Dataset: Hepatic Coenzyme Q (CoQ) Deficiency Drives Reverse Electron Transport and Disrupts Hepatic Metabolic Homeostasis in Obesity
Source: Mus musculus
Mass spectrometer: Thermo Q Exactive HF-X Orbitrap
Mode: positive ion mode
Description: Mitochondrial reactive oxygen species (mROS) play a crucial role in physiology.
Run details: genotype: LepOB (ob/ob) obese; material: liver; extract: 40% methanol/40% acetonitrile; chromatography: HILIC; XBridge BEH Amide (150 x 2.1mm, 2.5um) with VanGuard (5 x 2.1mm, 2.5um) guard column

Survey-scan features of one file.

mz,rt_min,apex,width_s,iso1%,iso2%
198.989,0.89,2.4e5,19,-,-
680.481,1.10,1.3e6,6,47,13
663.454,1.10,7.7e5,6,46,13
884.544,1.10,6.7e5,5,57,17
721.507,1.10,4.7e5,6,46,17
433.285,1.10,2.9e5,6,30,-
658.541,1.12,3.3e6,6,45,6
608.525,1.12,1.7e6,6,36,-
634.541,1.12,1.1e6,6,39,-
339.290,1.12,6.5e5,6,21,-
684.557,1.12,5.9e5,6,46,-
656.525,1.12,5.9e5,6,42,-
663.496,1.12,5.8e5,6,45,7
838.560,1.12,5.3e5,5,47,-
385.274,1.12,4.5e5,5,23,-
632.526,1.12,4.5e5,6,41,-
613.481,1.12,3.5e5,6,36,-
582.510,1.12,3.5e5,6,39,-
337.274,1.12,3.0e5,6,24,-
311.258,1.12,2.5e5,6,17,-
682.541,1.12,2.4e5,6,46,-
639.497,1.12,2.1e5,6,45,-
606.510,1.12,2.1e5,6,38,-
393.286,1.14,5.9e6,4,22,-
610.541,1.14,3.5e6,6,40,-
376.260,1.14,1.8e6,4,20,-
636.557,1.14,1.5e6,6,42,-
638.573,1.14,1.1e6,7,49,10
612.558,1.14,1.0e6,7,43,10
615.497,1.14,8.4e5,5,41,-
398.242,1.14,4.9e5,4,-,-
584.526,1.14,3.9e5,6,41,-
617.513,1.14,3.8e5,5,45,-
313.274,1.14,3.1e5,6,17,-
641.512,1.14,3.1e5,6,44,-
575.504,1.14,2.8e5,5,36,-
660.557,1.14,2.8e5,6,65,-
538.520,1.14,2.2e5,5,-,-
237.106,1.16,2.2e6,4,-,-
577.520,1.16,2.8e5,5,-,-
643.528,1.16,2.6e5,5,42,-
98.985,1.18,9.8e5,4,-,-
854.570,1.18,6.7e5,4,57,-
272.060,1.18,4.0e5,4,-,-
238.100,1.21,2.7e8,4,14,33
832.586,1.21,1.3e7,6,54,-
804.554,1.21,4.0e6,6,53,-
830.570,1.21,3.1e6,6,53,-
828.553,1.21,8.8e5,5,-,-
856.585,1.21,4.2e5,5,-,-
235.090,1.21,2.4e5,6,-,-
560.327,1.21,2.1e5,4,-,-
806.570,1.23,6.5e7,7,52,25
782.570,1.23,3.7e7,7,49,-
834.601,1.23,1.9e7,8,54,14
780.554,1.23,1.1e7,7,52,-
764.523,1.23,5.0e6,8,45,-
220.089,1.23,2.2e6,10,14,34
790.539,1.23,1.4e6,9,54,-
778.538,1.23,7.7e5,5,43,-
820.585,1.23,6.2e5,7,41,28
796.586,1.23,4.6e5,8,64,-
754.538,1.23,4.1e5,4,-,-
738.507,1.23,4.1e5,8,47,-
860.617,1.23,3.0e5,7,-,-
822.565,1.23,2.8e5,6,-,-
165.010,1.23,2.5e5,9,-,-
762.508,1.23,2.4e5,7,-,-
792.590,1.23,2.1e5,5,-,-
758.570,1.25,5.5e7,6,43,-
784.586,1.25,2.8e7,6,50,-
810.601,1.25,2.5e7,8,49,-
125.016,1.25,7.5e6,13,8,29
756.555,1.25,5.4e6,7,47,-
179.062,1.25,2.9e6,12,12,28
732.555,1.25,2.3e6,6,47,-
766.540,1.25,1.7e6,8,43,-
740.523,1.25,1.2e6,7,49,-
792.555,1.25,9.1e5,12,51,29
341.048,1.25,8.6e5,8,-,-
238.032,1.25,6.9e5,8,18,37
730.539,1.25,6.2e5,5,50,-
772.586,1.25,5.3e5,7,47,-
184.074,1.25,4.7e5,10,-,-
189.047,1.25,3.7e5,8,-,-
774.565,1.25,3.4e5,4,-,-
152.026,1.25,3.1e5,9,-,-
794.606,1.25,2.9e5,7,52,-
800.581,1.25,2.3e5,7,-,-
798.564,1.25,2.3e5,5,-,-
746.570,1.25,2.3e5,5,-,-
786.601,1.27,2.6e7,7,47,10
760.586,1.27,1.8e7,6,49,13
224.084,1.27,1.7e7,14,-,-
207.057,1.27,7.5e6,9,12,30
226.081,1.27,5.4e6,14,14,-
768.555,1.27,1.8e6,20,48,-
742.540,1.27,4.5e5,7,-,-
163.031,1.27,3.9e5,12,-,-
716.523,1.27,3.5e5,6,35,-
